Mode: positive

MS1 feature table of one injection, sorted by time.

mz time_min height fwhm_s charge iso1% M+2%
571.480 15.97 9.9e1 15 - - -
515.434 15.97 8.0e1 11 - - -
422.373 15.97 7.9e1 16 - - -
394.353 15.97 7.1e1 10 - - -
616.473 15.97 7.0e1 6 - - -
686.561 15.97 6.0e1 9 - - -
555.574 15.97 5.9e1 6 - - -
603.579 15.97 5.8e1 3 - - -
499.527 15.97 3.6e1 4 - - -
519.468 15.98 8.7e1 24 - - -
479.439 15.98 8.5e1 36 - - -
435.378 15.98 7.4e1 10 - - -
504.463 15.98 7.3e1 3 - - -
638.666 15.98 6.8e1 10 - - -
243.893 15.98 5.4e1 8 - - -
744.592 15.98 5.2e1 15 - - -
392.310 15.98 4.0e1 3 - - -
442.439 15.98 3.9e1 5 - - -
588.430 15.98 3.3e1 6 - - -
494.476 15.99 1.2e2 6 - - -
478.438 15.99 8.4e1 17 - - -
577.557 15.99 8.2e1 11 - - -
473.371 15.99 7.7e1 9 - - -
476.417 15.99 7.2e1 15 - - -
490.437 15.99 7.1e1 11 - - -
553.556 15.99 6.8e1 3 - - -
621.619 15.99 6.7e1 21 - - -
617.592 15.99 4.7e1 3 - - -
300.904 15.99 4.2e1 6 - - -
697.606 15.99 3.2e1 4 - - -
702.550 16.00 1.1e2 15 - - -
521.483 16.00 8.7e1 6 - - -
539.539 16.00 7.8e1 5 - - -
411.361 16.00 7.1e1 4 - - -
473.381 16.00 7.1e1 7 - - -
626.573 16.00 7.1e1 5 - - -
589.555 16.00 6.0e1 3 - - -
688.682 16.00 5.4e1 15 - - -
511.418 16.00 4.5e1 5 - - -
514.530 16.00 4.2e1 3 - - -
375.282 16.00 3.7e1 5 - - -
195.129 16.00 3.6e1 8 - - -
602.568 16.01 1.2e2 27 - - -
632.614 16.01 1.0e2 12 - - -
610.631 16.01 9.2e1 11 - - -
646.638 16.01 8.9e1 4 1 55 -
543.452 16.01 8.6e1 3 - - -
544.480 16.01 8.1e1 8 - - -
616.483 16.01 7.5e1 3 - - -
338.342 16.01 6.0e1 6 - - -
446.359 16.01 5.4e1 10 - - -
663.651 16.01 4.7e1 5 - - -
217.107 16.01 4.5e1 8 - - -
513.532 16.01 3.9e1 5 - - -
406.941 16.01 3.8e1 7 - - -
158.971 16.01 3.6e1 7 - - -
673.554 16.01 3.3e1 5 - - -
480.457 16.02 1.0e2 4 - - -
366.323 16.02 1.0e2 9 - - -
526.539 16.02 9.7e1 3 - - -
607.596 16.02 6.4e1 7 - - -
336.299 16.02 4.6e1 8 - - -
368.302 16.02 4.5e1 5 - - -
684.212 16.02 3.6e1 9 - - -
512.416 16.02 1.0e2 4 - - -
380.334 16.02 9.3e1 14 - - -
525.515 16.02 9.0e1 4 - - -
459.370 16.02 8.2e1 4 - - -
516.456 16.02 6.9e1 22 - - -
572.535 16.02 6.0e1 3 - - -
397.343 16.02 5.9e1 8 - - -
676.685 16.02 5.3e1 5 - - -
542.568 16.02 4.3e1 6 - - -
384.353 16.02 4.1e1 8 - - -
688.531 16.02 3.7e1 9 - - -
579.572 16.03 9.2e1 16 - - -
439.397 16.03 7.5e1 4 - - -
495.472 16.03 7.3e1 9 - - -
415.311 16.03 6.9e1 7 - - -
630.507 16.03 4.6e1 4 - - -
412.385 16.03 3.9e1 7 - - -
285.304 16.03 3.8e1 6 - - -
772.622 16.03 3.3e1 5 - - -
601.523 16.04 8.3e1 3 - - -
489.418 16.04 8.2e1 5 - - -
470.471 16.04 6.0e1 15 - - -
488.409 16.04 5.8e1 7 - - -
672.654 16.04 5.0e1 4 - - -
313.245 16.04 4.8e1 7 - - -
704.554 16.04 3.8e1 3 - - -
615.520 16.05 1.1e2 7 - - -
505.455 16.05 9.1e1 12 - - -
644.506 16.05 6.3e1 9 - - -
486.400 16.05 5.9e1 11 - - -
341.943 16.05 4.8e1 4 - - -
788.625 16.05 3.5e1 8 - - -
438.389 16.06 1.2e2 9 - - -
568.582 16.06 1.0e2 3 - - -
453.412 16.06 7.9e1 11 - - -
367.311 16.06 5.8e1 8 - - -
618.469 16.06 4.0e1 9 - - -
639.674 16.06 3.9e1 5 - - -
650.658 16.07 8.7e1 6 - - -
636.648 16.07 8.4e1 3 - - -
501.417 16.07 7.5e1 14 - - -
476.424 16.07 6.5e1 3 - - -
587.537 16.07 4.9e1 4 - - -
612.538 16.08 9.7e1 4 - - -
593.591 16.08 8.1e1 12 - - -
589.546 16.08 7.5e1 5 - - -
525.533 16.08 6.8e1 7 - - -
623.638 16.08 6.1e1 21 - - -
500.522 16.08 3.6e1 6 - - -
540.551 16.08 1.1e2 3 - - -
357.265 16.08 9.9e1 32 - - -
573.472 16.08 9.8e1 5 - - -
465.412 16.08 9.6e1 11 - - -
492.458 16.08 9.2e1 13 - - -
549.516 16.08 8.6e1 4 - - -
449.393 16.08 7.9e1 5 - - -
557.463 16.08 7.8e1 9 - - -
644.620 16.08 7.4e1 7 - - -
553.423 16.08 7.2e1 4 - - -
664.681 16.08 5.9e1 9 - - -
363.286 16.08 5.8e1 4 - - -
511.408 16.08 5.7e1 6 - - -
433.353 16.08 5.4e1 5 - - -
527.547 16.08 4.1e1 9 - - -
395.346 16.08 3.5e1 20 - - -
494.468 16.09 1.2e2 9 - - -
513.424 16.09 9.4e1 11 - - -
426.402 16.09 9.2e1 7 - - -
447.372 16.09 9.0e1 10 - - -
581.586 16.09 7.9e1 17 - - -
575.530 16.09 7.4e1 3 - - -
619.594 16.09 7.0e1 8 - - -
457.351 16.09 5.7e1 5 - - -
678.699 16.09 5.4e1 6 - - -
663.487 16.09 5.2e1 11 - - -
393.327 16.09 4.9e1 10 - - -
556.575 16.09 4.8e1 7 - - -
747.589 16.09 4.5e1 5 - - -
628.501 16.09 4.5e1 5 - - -
456.454 16.09 4.2e1 5 - - -
561.406 16.09 3.6e1 4 - - -
477.413 16.10 8.6e1 2 - - -
519.471 16.10 8.3e1 6 - - -
551.547 16.10 8.1e1 4 - - -
408.366 16.10 7.9e1 33 - - -
450.398 16.10 6.8e1 4 - - -
243.889 16.10 4.3e1 8 - - -
542.573 16.10 4.2e1 11 - - -
684.227 16.10 3.3e1 4 - - -
659.525 16.11 8.3e1 6 - - -
676.675 16.11 5.4e1 3 - - -
313.240 16.11 5.1e1 3 - - -
420.359 16.11 4.1e1 3 - - -
142.997 16.11 3.7e1 4 - - -
677.687 16.11 3.2e1 8 - - -
546.503 16.12 1.1e2 20 - - -
584.508 16.12 9.1e1 6 - - -
591.565 16.12 8.6e1 4 - - -
481.447 16.12 8.2e1 8 - - -
409.359 16.12 6.1e1 9 - - -
412.385 16.12 5.3e1 4 - - -
103.960 16.12 5.0e1 42 - - -
726.659 16.12 4.8e1 4 - - -
341.939 16.12 4.7e1 7 - - -
622.634 16.13 1.1e2 25 - - -
558.504 16.13 8.0e1 4 - - -
427.394 16.13 7.5e1 12 - - -
484.502 16.13 5.8e1 4 - - -
448.379 16.13 5.5e1 5 - - -
513.525 16.13 4.5e1 5 - - -
647.634 16.13 4.5e1 3 - - -
728.613 16.13 4.1e1 5 - - -
411.363 16.13 7.5e1 3 - - -
186.982 16.13 7.2e1 9 - - -
421.359 16.13 7.2e1 40 - - -
462.406 16.13 6.8e1 8 - - -
433.361 16.13 6.3e1 19 - - -
291.259 16.13 5.7e1 8 - - -
569.591 16.13 5.0e1 6 - - -
595.501 16.13 4.9e1 6 - - -
633.631 16.13 4.2e1 5 - - -
423.368 16.14 9.5e1 4 - - -
475.402 16.14 9.3e1 32 - - -
422.371 16.14 8.1e1 4 - - -
612.524 16.14 7.8e1 4 - - -
489.423 16.14 7.3e1 7 - - -
481.455 16.14 6.8e1 6 - - -
354.292 16.14 5.4e1 5 - - -
747.577 16.14 4.5e1 5 - - -
472.383 16.14 4.1e1 4 - - -
666.700 16.14 3.6e1 3 - - -
170.991 16.14 3.4e1 19 - - -
445.334 16.15 1.2e2 41 - - -
493.450 16.15 9.2e1 22 - - -
453.412 16.15 7.5e1 8 - - -
700.562 16.15 6.6e1 5 - - -
